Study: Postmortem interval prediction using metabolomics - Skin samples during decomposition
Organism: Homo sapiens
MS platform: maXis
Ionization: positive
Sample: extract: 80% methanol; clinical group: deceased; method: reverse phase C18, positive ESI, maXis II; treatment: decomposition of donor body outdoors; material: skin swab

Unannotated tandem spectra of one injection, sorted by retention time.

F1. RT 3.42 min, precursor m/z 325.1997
50-100%	325.1979
10-50%	139.0516, 163.0871, 227.1663, 307.1506, 307.1700, 309.1632, 323.1896
0-10%	91.0423, 149.0593, 151.1105, 153.0872, 173.1360, 177.1032, 180.1172, 183.1064, 189.1310, 197.1775, 198.0896, 206.1285, 213.0587, 213.1292, 223.0212, 223.0924, 223.1173, 225.0838, 231.1396, 247.0924, 247.2245, 261.1030, 266.1067, 288.1797, 289.2857, 297.0249, 299.1504, 323.1487

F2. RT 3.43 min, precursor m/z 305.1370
50-100%	85.0231, 89.0050, 105.0363, 123.0764, 135.1164, 151.0361, 157.1016, 179.0845, 223.0043, 225.0621, 236.1067, 249.1244, 249.1878, 273.1549, 281.0530, 285.0673, 285.1321, 287.1048, 288.1753, 301.0951, 303.1264, 303.1609, 303.1895
10-50%	146.1089, 185.1083, 215.0193, 228.0623, 256.0829, 265.1280, 279.1700, 287.0308, 301.0682

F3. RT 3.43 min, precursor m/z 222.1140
50-100%	222.1176
10-50%	108.0805, 170.9784, 177.0883, 178.1634, 204.0832, 204.1212, 205.1197, 219.0076

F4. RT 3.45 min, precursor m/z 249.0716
50-100%	249.0700
10-50%	120.9946, 123.0328, 129.0240, 129.0419, 129.0546, 134.0509, 147.1116, 151.0322, 164.0318, 189.0901, 191.0982, 199.9652, 205.9888, 215.0241, 221.1174, 225.1127, 227.9546, 229.1100, 233.0705, 247.1613
0-10%	206.9692, 207.0807, 207.2499, 231.1319, 243.1046, 245.1041

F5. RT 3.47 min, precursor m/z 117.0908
50-100%	117.0889
10-50%	89.0623
0-10%	107.0725

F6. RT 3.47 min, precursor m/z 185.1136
50-100%	185.1126
0-10%	95.0874, 111.0810, 139.1069, 141.9423, 156.0763, 163.1071, 167.1114, 167.1457, 171.0507, 181.9572

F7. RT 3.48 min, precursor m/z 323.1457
50-100%	323.1458
10-50%	106.0254, 163.1127, 165.0941, 181.0523, 193.0672, 239.1219, 241.1532, 263.1225, 282.1063, 286.1504, 289.1459, 306.2012, 321.1025, 321.1396, 321.1660, 321.2492
0-10%	99.0438, 115.0836, 139.0363, 169.1949, 187.0774, 188.0596, 195.1062, 224.0515, 240.1512, 246.1518, 247.1647, 266.2693, 273.0969, 277.1769, 285.1517, 288.1545, 303.1639, 306.1326, 317.0901

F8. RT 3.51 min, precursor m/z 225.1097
50-100%	225.1085
0-10%	83.0570, 93.0507, 93.0627, 98.9996, 106.0381, 107.0829, 109.0181, 127.0624, 127.0809, 133.1008, 137.0927, 150.0589, 160.9821, 167.0787, 180.0969, 188.1294, 189.0893, 191.1509, 197.1468, 207.1328, 209.1555

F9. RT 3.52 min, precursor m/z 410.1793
50-100%	410.1783
10-50%	268.0839
0-10%	154.0518, 161.0724, 162.0473, 163.0580, 173.0468, 180.0645, 183.0738, 185.0804, 192.0088, 192.0702, 194.0686, 209.1103, 212.0477, 213.0719, 220.1288, 225.0886, 225.1124, 227.0623, 227.1024, 227.1702, 235.0736, 245.1559, 249.1498, 259.2187, 273.1142, 278.1403, 291.1747, 303.1855, 305.1922, 307.1542, 360.1498, 367.2223, 393.2152, 408.1997

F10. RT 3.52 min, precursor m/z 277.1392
50-100%	93.0377, 107.0583, 120.0828, 173.0955, 176.0568, 204.0613, 220.0280, 225.0518, 233.1290, 235.1341, 237.0963, 259.1676, 260.1265
10-50%	194.0737, 241.1521, 274.1463, 275.2004

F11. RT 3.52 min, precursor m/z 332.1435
50-100%	149.0569
10-50%	105.0328, 149.0294, 150.0351, 150.0629, 161.1304, 165.0046, 165.0496, 167.1146, 191.1139, 195.0325, 197.0119, 201.0668, 215.0247, 230.9884, 242.1142, 251.0704, 253.0829, 269.1063, 295.1000, 312.2002, 313.1864, 315.0228, 315.1220
0-10%	105.0619, 149.0060, 181.0621, 189.0818, 189.1158, 196.9921, 242.1533, 261.1389, 263.8302, 316.1131, 316.1644

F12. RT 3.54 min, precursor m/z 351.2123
50-100%	349.1669, 349.2008
10-50%	105.0397, 145.1049, 151.0656, 167.1036, 177.0776, 179.0697, 209.0367, 209.0609, 209.1278, 219.0423, 219.0630, 227.1190, 229.0858, 235.0503, 237.0689, 241.1213, 248.1650, 249.0270, 252.1307, 261.0677, 263.1480, 272.0926, 277.1263, 293.1028, 299.1667, 306.1252, 307.1375, 309.1540, 315.1616, 331.1375, 331.2036, 332.2203, 349.1060
0-10%	285.0762

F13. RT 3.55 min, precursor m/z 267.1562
50-100%	267.1556
0-10%	108.1269, 111.0811, 123.0330, 129.1010, 155.1153, 163.0761, 163.1008, 169.0471, 171.0976, 173.0849, 177.1303, 181.1279, 183.0953, 185.1283, 206.0875, 207.1006, 208.0204, 209.1189, 210.0742, 223.1264, 230.0705, 237.1091, 247.0893, 248.1263, 249.1344, 250.1298, 255.1202, 262.1059

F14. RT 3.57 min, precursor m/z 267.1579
50-100%	267.1547
0-10%	99.0433, 105.0225, 123.0723, 134.0623, 136.1145, 141.0847, 151.0746, 151.8498, 153.0823, 163.1014, 164.1171, 165.0952, 168.0643, 177.0906, 183.1385, 193.0764, 203.1345, 207.0902, 209.0882, 225.1180, 229.7629, 231.1003, 231.1324, 237.2258, 248.2474, 249.1545, 251.1131, 265.1275, 265.1534, 265.1869

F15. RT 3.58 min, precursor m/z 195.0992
50-100%	195.0978
10-50%	135.1197, 137.1010, 159.1199, 167.1387, 177.1221, 177.1356, 178.2107
0-10%	89.0651, 96.0779

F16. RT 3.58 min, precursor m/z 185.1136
50-100%	185.1167
10-50%	163.1122
0-10%	85.0289, 101.0256, 105.0339, 139.1146, 146.0258, 149.0604, 154.0587, 163.0670, 167.1002, 168.1142, 169.0766, 169.1262, 172.9328, 181.0360, 181.1275, 182.1888

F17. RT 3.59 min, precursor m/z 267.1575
50-100%	267.1555
0-10%	83.0528, 105.0338, 109.0541, 113.0098, 123.0479, 128.0289, 151.1043, 153.0210, 161.1000, 181.1000, 183.0829, 187.1068, 196.9908, 201.0412, 203.0944, 208.1246, 209.1104, 211.2128, 217.1549, 225.1315, 231.1425, 232.0883, 233.0725, 235.0829, 241.0196, 246.2221, 248.1214, 249.1481, 250.0674, 251.2030, 265.1897, 265.2543

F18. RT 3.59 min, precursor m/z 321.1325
50-100%	105.0289, 123.0417, 123.1062, 138.0941, 149.0870, 153.0755, 214.9989, 233.0638, 241.1861, 265.1407, 272.2157, 278.1480, 279.2064, 287.8734, 291.0557, 303.0293, 303.2011, 305.1511, 319.1004, 319.1435
10-50%	151.0366, 156.0849, 181.0841, 205.1163, 206.0123, 277.1044, 279.1600, 289.1165, 317.0062, 319.2308

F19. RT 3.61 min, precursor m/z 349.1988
50-100%	95.0158, 101.0600, 157.1261, 161.1294, 167.0645, 169.1317, 195.1070, 200.9816, 202.0478, 214.1387, 215.0290, 279.1543, 294.1320, 333.2067, 347.1044, 347.1426, 347.1767
10-50%	105.0245, 119.0844, 125.0615, 143.1055, 159.0703, 161.0879, 176.1100, 195.0561, 203.0766, 223.1608, 248.0705, 248.1706, 251.1329, 270.9345, 286.1408, 302.1444, 309.0694, 312.1863, 333.1404

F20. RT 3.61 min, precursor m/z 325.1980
50-100%	107.0873, 135.1129, 180.0922, 191.1006, 209.1089, 243.1576, 249.1099, 276.0155, 280.1830, 291.0484, 293.1335, 305.1913, 307.1554, 323.1794
10-50%	111.0710, 143.0658, 165.0883, 166.0640, 185.1207, 199.0870, 221.1341, 233.1431, 247.1882, 249.1429, 249.1850, 250.1406, 251.1593, 265.2583, 267.0464, 267.1329, 269.1370, 289.1807, 291.1472, 306.1669, 309.2249, 313.0609

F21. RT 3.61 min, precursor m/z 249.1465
50-100%	249.1445
0-10%	85.0306, 105.0121, 117.0848, 125.0943, 145.0295, 163.1565, 169.1182, 175.0959, 175.1325, 179.1241, 187.1325, 203.1013, 207.0959, 209.0657, 214.9982, 216.0570

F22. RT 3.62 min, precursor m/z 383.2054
50-100%	383.2092
10-50%	87.0309, 123.0382, 155.0941, 163.1145, 199.1046, 203.1094, 216.0795, 223.0808, 237.0783, 241.0754, 249.1144, 267.0941, 273.1622, 283.0237, 286.1772, 293.1399, 295.1464, 296.0763, 323.1419, 348.1866, 351.1744, 365.1519, 365.2321, 381.1059, 381.1898, 381.2134
0-10%	105.0329, 123.0745, 139.0614, 177.1307, 179.0440, 185.1093, 265.1488, 327.2340, 363.1669

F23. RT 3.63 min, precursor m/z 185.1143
50-100%	185.1157
0-10%	107.0891, 125.0486, 145.1038, 163.1149, 167.0417, 179.1117, 179.9675, 181.1225

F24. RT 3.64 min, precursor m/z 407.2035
50-100%	407.2041
10-50%	133.1053, 153.0625, 172.0446, 177.1112, 233.0743, 238.1199, 251.0951, 251.1279, 265.1545, 289.1667, 321.2101, 350.1682, 391.2157, 405.2077
0-10%	99.0837, 111.0403, 149.0622, 192.1372, 204.0977, 207.0973, 233.0106, 263.1042, 267.1084, 280.1119, 282.0798, 285.0822, 291.1273, 296.0792, 315.1792, 339.2276, 353.2135, 355.1968, 388.1719, 390.1760, 391.0838

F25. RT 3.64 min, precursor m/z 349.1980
50-100%	349.1992
10-50%	99.0459, 99.0826, 105.0349, 156.0549, 157.1092, 163.0549, 163.0762, 175.0690, 192.0796, 211.0903, 211.1329, 222.1267, 248.2087, 251.1447, 285.0635, 333.1944, 347.1207, 347.1927
0-10%	97.0653, 121.0911, 171.1011, 183.0701, 183.1158, 189.1197, 196.0255, 239.1725, 245.0658, 267.0368, 275.2015, 291.2016, 314.1242, 322.0875, 333.2277, 341.1568, 345.0696

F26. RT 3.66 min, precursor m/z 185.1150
50-100%	185.1148
10-50%	125.0553
0-10%	96.9993, 154.9723, 163.1032

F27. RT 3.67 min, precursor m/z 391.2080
50-100%	389.2472, 391.2068
10-50%	233.0732, 245.1388, 389.1737
0-10%	99.0695, 111.0249, 119.0379, 125.0837, 157.1006, 171.0847, 175.0774, 175.0992, 181.0529, 204.0336, 205.0034, 209.1154, 211.0555, 217.0860, 219.0602, 242.0717, 244.0290, 249.1268, 252.0569, 253.0814, 265.0705, 282.0903, 291.1960, 320.1744, 336.2583, 347.2157, 348.2405, 355.2050, 357.1815, 362.1584, 373.1895

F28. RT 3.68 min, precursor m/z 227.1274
50-100%	126.0743, 149.0540, 163.1172, 181.1154, 209.1599
10-50%	91.0586, 93.0660, 97.0529, 99.0418, 103.0747, 105.0354, 107.0714, 109.1041, 111.0361, 113.0990, 119.1467, 125.0590, 127.0946, 128.0903, 135.1217, 142.1092, 147.1125, 149.9824, 173.1315, 180.1395, 184.0417, 191.1368, 191.1590, 209.1083, 211.0321, 211.1313, 225.1474

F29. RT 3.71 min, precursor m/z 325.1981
50-100%	325.1940
10-50%	169.0852, 177.0864, 209.1492, 210.1462, 251.1214, 307.1669, 307.1935, 308.1277, 309.1615, 309.2021, 323.1455
0-10%	105.0304, 109.0640, 136.9980, 153.0602, 159.0735, 160.0766, 163.0835, 163.1142, 171.1322, 185.1372, 187.0937, 195.1096, 209.1226, 230.0948, 260.2241, 267.1528, 269.1457, 286.0037, 291.1662, 299.1084, 306.1507, 309.1124, 322.8897, 323.1832

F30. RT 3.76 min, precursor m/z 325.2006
50-100%	325.1971
10-50%	307.1906, 323.1539
0-10%	93.0682, 95.0420, 97.0252, 105.0196, 113.1017, 121.0693, 127.1200, 131.0684, 132.0924, 139.0692, 151.0355, 153.0961, 157.1166, 163.1071, 165.0738, 169.0613, 175.1090, 183.0984, 189.1288, 191.1047, 193.0903, 209.1350, 233.1332, 234.1453, 238.1118, 264.1437, 265.2487, 281.1464, 288.1757, 289.1328, 291.1704, 308.1526, 309.1206

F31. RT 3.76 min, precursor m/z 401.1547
50-100%	401.1512
10-50%	95.0472, 139.0778, 160.9961, 163.0775, 169.0481, 170.1158, 184.1126, 186.9991, 201.0755, 202.1364, 208.0565, 219.0611, 223.0594, 231.1600, 233.0037, 245.1490, 255.0884, 261.1111, 265.0760, 265.2360, 267.0336, 271.0930, 279.1971, 299.1716, 315.1315, 316.2399, 347.2148, 348.1769, 349.1887, 367.2196, 370.1089, 379.8306, 383.2185, 399.2487, 399.2950

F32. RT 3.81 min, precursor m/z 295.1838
50-100%	197.0135, 209.1174, 215.0207, 277.1516, 293.1351, 293.1802
10-50%	95.0723, 95.0876, 97.0692, 98.0567, 99.0838, 107.0869, 121.0348, 122.0431, 125.0598, 127.1124, 139.0963, 141.0943, 147.0897, 151.1113, 172.0507, 175.1075, 183.0913, 183.9972, 187.1115, 197.1210, 200.0242, 201.0394, 221.1051, 236.0806, 241.1953, 245.0770, 275.1432, 277.0513, 277.2172, 280.1574

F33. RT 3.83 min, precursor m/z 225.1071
50-100%	100.0484, 107.0777, 113.0043, 113.0549, 147.0815, 150.1040, 162.1282, 183.0722, 207.1523, 223.1022
10-50%	200.0206

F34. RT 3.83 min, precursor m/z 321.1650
50-100%	105.0286, 134.0969, 160.9929, 180.0839, 183.0155, 239.0822, 268.1469, 276.1499, 279.1021, 301.0211, 303.1153, 305.2271
10-50%	135.1172, 170.1036, 189.1692, 227.0482, 240.0649, 259.0112, 277.1049, 287.1852, 290.1799, 304.1034, 313.1028, 315.1019, 318.8282, 319.1461, 319.1928, 319.2273

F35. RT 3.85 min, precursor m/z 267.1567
50-100%	267.1553
0-10%	101.0608, 105.0683, 110.0280, 111.0826, 113.0538, 123.0426, 131.0820, 137.0925, 137.1397, 143.1439, 163.1073, 176.9455, 193.1322, 207.1092, 226.0802, 231.0806, 233.1828, 245.0741, 245.0903, 249.1514, 250.1121, 251.2135, 253.1112, 256.0735, 261.0273

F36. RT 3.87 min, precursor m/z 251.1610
50-100%	251.1593
0-10%	123.0840, 125.1028, 128.9915, 161.1013, 166.0137, 183.1362, 211.1086, 223.1245, 229.0761, 233.0813, 233.1407, 245.1007, 249.1064

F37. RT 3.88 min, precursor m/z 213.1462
50-100%	150.0649
10-50%	84.0479, 95.0554, 100.0497, 102.0678, 105.0357, 106.0001, 106.0406, 136.1223, 136.9261, 139.1082, 149.0574, 151.0641, 151.1209, 154.1232, 173.0635, 176.1089, 177.0988, 179.0634, 194.1249, 195.1042, 196.1361, 203.0621
0-10%	151.1694

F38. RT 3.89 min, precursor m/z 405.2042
50-100%	189.1129, 227.1262, 387.1983
10-50%	121.0375, 123.0751, 125.0926, 149.0625, 161.0802, 165.0643, 171.1005, 187.0975, 189.0875, 193.0830, 198.1609, 199.0728, 199.0971, 211.1366, 217.0730, 217.1449, 225.0747, 231.0961, 233.0796, 234.0752, 243.0389, 243.0889, 243.1202, 244.1255, 245.1352, 249.1078, 250.1203, 360.2239, 385.2200, 386.2117, 387.2425, 388.1975, 403.1786

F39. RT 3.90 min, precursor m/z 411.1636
50-100%	409.2207, 411.1606
10-50%	99.0419, 155.0466, 216.0674, 220.0999, 231.0745, 231.1019, 351.1379, 375.2060, 385.2077, 394.2697, 409.1707
0-10%	153.0627, 155.0729, 169.0752, 172.0129, 173.0801, 187.0417, 189.0936, 209.1135, 209.1630, 218.0962, 229.1230, 233.1515, 236.0647, 267.1632, 292.1246, 305.0172, 313.2084, 317.1703, 353.1545, 359.1757, 387.1529, 401.1089, 409.2661

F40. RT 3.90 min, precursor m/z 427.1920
50-100%	425.2150, 427.1918
10-50%	114.0685, 115.0654, 160.9247, 169.0875, 226.2184, 233.0785, 257.0483, 409.1980, 425.1263
0-10%	95.0472, 121.1039, 141.0884, 159.0784, 175.1084, 185.1213, 193.1175, 195.0732, 205.1361, 209.1198, 209.1575, 227.0602, 239.1474, 247.0931, 257.1423, 261.1036, 264.0926, 273.1828, 277.1763, 282.1274, 332.2833, 343.1678, 353.1945, 364.2126, 393.2250
